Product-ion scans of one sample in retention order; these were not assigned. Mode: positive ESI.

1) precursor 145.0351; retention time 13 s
strong (over 30%): m/z 84.960	122.019
medium (10 to 30%): m/z 102.970	120.981
weak (up to 10%): m/z 56.965	85.963	97.008	99.044	121.966	138.991

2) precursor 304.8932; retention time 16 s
strong (over 30%): m/z 90.977
medium (10 to 30%): m/z 292.901
weak (up to 10%): m/z 66.905	80.948	84.960	101.939	283.894

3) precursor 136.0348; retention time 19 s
strong (over 30%): m/z 113.019	122.019
medium (10 to 30%): m/z 84.960	91.054	97.008	99.003	136.035
weak (up to 10%): m/z 102.970	111.023	126.955

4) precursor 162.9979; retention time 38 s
strong (over 30%): m/z 84.960	116.966	139.982
medium (10 to 30%): m/z 80.945	102.970	105.033
weak (up to 10%): m/z 117.055	120.981	140.030	140.982

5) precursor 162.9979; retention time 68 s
strong (over 30%): m/z 84.960	116.966	139.982
medium (10 to 30%): m/z 80.945	102.970	105.033
weak (up to 10%): m/z 120.981	138.986	140.030	140.982

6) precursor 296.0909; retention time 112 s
strong (over 30%): m/z 296.091
medium (10 to 30%): m/z 232.929	250.938
weak (up to 10%): m/z 72.959	84.960	222.943

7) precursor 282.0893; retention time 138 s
strong (over 30%): m/z 108.044	124.087	158.007	206.039
medium (10 to 30%): m/z 92.049	125.091	205.047	207.043	282.090
weak (up to 10%): m/z 109.048

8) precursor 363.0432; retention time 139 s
strong (over 30%): m/z 335.048	353.059	363.044
medium (10 to 30%): m/z 208.039	226.051
weak (up to 10%): m/z 84.960	180.044	268.058	317.036	354.064

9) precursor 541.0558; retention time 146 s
strong (over 30%): m/z 156.011	271.031
medium (10 to 30%): m/z 108.044
weak (up to 10%): m/z 92.049	116.028	157.015	272.035

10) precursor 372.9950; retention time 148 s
strong (over 30%): m/z 345.000
medium (10 to 30%): m/z 314.996	363.009
weak (up to 10%): m/z 51.037	112.885	243.271	326.988

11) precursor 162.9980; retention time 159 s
strong (over 30%): m/z 84.960	116.966	139.982
medium (10 to 30%): m/z 80.945	105.034	140.030
weak (up to 10%): m/z 100.024	102.970	120.981	140.982

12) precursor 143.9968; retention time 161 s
strong (over 30%): m/z 79.018	84.960	88.023	122.019
medium (10 to 30%): m/z 102.970	120.981
weak (up to 10%): m/z 56.965	70.013	97.008	120.024

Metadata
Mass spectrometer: Q Exactive
Preparation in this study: Swabs extracted with 100% water, 50% or 90% ethanol, or 50% or 90% methanol; C18 reversed-phase UHPLC, Q Exactive, positive mode LC-MS/MS.
Run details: method: C18 RP-UHPLC Q Exactive positive; material: standard mix; run type: standard
Data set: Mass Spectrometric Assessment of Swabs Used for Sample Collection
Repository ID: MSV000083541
